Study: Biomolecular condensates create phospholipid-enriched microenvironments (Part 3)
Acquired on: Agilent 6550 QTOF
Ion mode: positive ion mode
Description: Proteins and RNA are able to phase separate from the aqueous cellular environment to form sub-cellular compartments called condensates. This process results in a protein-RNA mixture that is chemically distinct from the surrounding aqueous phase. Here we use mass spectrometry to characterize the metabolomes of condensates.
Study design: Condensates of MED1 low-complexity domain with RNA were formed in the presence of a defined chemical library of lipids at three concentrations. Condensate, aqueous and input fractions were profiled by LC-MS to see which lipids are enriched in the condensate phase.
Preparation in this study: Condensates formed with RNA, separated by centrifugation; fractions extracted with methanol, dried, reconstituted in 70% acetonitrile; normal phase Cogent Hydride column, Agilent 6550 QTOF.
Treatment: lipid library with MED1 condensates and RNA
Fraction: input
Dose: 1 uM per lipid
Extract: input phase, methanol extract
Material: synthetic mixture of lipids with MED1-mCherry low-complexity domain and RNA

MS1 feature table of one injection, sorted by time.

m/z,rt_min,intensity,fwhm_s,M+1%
219.174,18.90,6.9e3,131,-
332.954,18.90,6.4e3,43,-
163.075,18.90,6.3e3,33,-
141.091,18.90,5.6e3,55,-
265.105,18.90,5.5e3,45,-
355.293,18.90,5.3e3,52,-
299.256,18.90,4.8e3,32,-
163.039,18.90,4.7e3,39,-
195.137,18.90,3.6e3,99,-
386.261,18.90,3.6e3,23,-
60.044,18.91,5.3e3,114,-
372.256,18.91,5.2e3,50,-
340.214,18.91,4.8e3,62,-
205.159,18.93,4.9e3,43,-
209.079,18.95,1.2e4,129,-
255.194,18.95,5.6e3,27,-
674.462,18.95,5.3e3,48,-
358.223,18.95,4.7e3,51,-
183.101,18.95,4.6e3,61,-
371.318,18.95,4.1e3,107,-
355.224,18.95,3.8e3,64,-
395.255,18.96,4.8e3,27,-
137.060,18.96,4.4e3,51,-
277.251,18.98,9.3e3,209,-
289.248,18.98,4.7e3,20,-
235.132,19.01,7.1e3,121,-
205.086,19.05,8.9e3,175,-
331.151,19.05,8.2e3,113,-
303.198,19.05,6.6e3,68,-
227.200,19.06,8.5e3,160,-
269.247,19.06,8.1e3,61,-
198.159,19.06,8.0e3,107,-
169.086,19.06,6.4e3,68,-
309.170,19.08,7.5e3,130,-
296.210,19.08,7.4e3,50,-
283.264,19.08,7.2e3,13,-
309.041,19.11,1.1e4,126,-
285.171,19.11,6.8e3,75,-
280.162,19.11,6.5e3,118,-
213.185,19.13,6.8e3,138,-
143.117,19.15,6.9e3,58,-
335.180,19.16,8.8e3,18,-
141.113,19.16,7.9e3,53,-
328.112,19.18,1.9e4,93,-
412.281,19.20,1.0e4,82,-
121.051,19.21,8.8e3,166,-
255.232,19.21,7.7e3,132,-
368.096,19.23,7.1e3,68,-
249.184,19.25,9.7e3,196,-
407.073,19.31,9.3e3,69,-
309.169,19.33,7.5e3,9,-
342.227,19.41,7.4e3,41,-
189.087,19.41,6.9e3,8,-
265.179,19.43,9.6e3,198,-
323.185,19.43,8.8e3,142,-
227.159,19.44,7.9e3,114,-
269.174,19.44,7.8e3,63,-
177.088,19.46,8.6e3,47,-
291.195,19.46,7.2e3,20,-
327.255,19.48,6.7e3,13,-
332.103,19.51,1.4e4,83,-
331.188,19.56,8.6e3,6,-
420.332,19.64,8.4e3,113,-
261.109,19.66,7.3e3,13,-
189.087,19.68,7.3e3,20,-
285.208,19.71,6.9e3,10,-
327.209,19.74,1.2e4,145,-
255.232,19.74,6.8e3,17,-
291.266,19.81,1.0e4,154,-
236.172,19.81,7.4e3,13,-
303.199,19.88,7.6e3,15,-
269.247,19.91,7.1e3,20,-
177.088,19.94,8.0e3,22,-
257.176,19.94,7.7e3,41,-
317.172,19.97,6.4e3,8,-
269.174,20.02,8.0e3,27,-
227.200,20.02,7.4e3,21,-
121.051,20.02,6.9e3,16,-
328.212,20.06,9.9e3,130,-
236.172,20.14,7.6e3,9,-
241.216,20.19,8.1e3,216,-
138.091,20.27,1.6e4,291,-
313.195,20.27,8.4e3,92,-
169.086,20.29,9.0e3,52,-
227.159,20.29,8.6e3,11,-
265.252,20.30,1.1e4,152,-
215.128,20.35,9.8e3,208,-
323.185,20.37,9.2e3,14,-
249.184,20.49,8.1e3,7,-
165.055,20.68,8.3e3,8,-
385.091,20.80,1.3e4,163,-
265.252,20.85,9.5e3,11,-
328.212,21.02,9.7e3,43,-
257.176,21.11,9.3e3,6,-
265.252,21.16,9.9e3,14,-
165.054,21.18,1.1e4,24,-
267.158,21.28,9.5e3,10,-
327.209,21.30,1.1e4,20,-
132.065,21.43,2.0e4,338,-
267.159,21.61,9.6e3,7,-
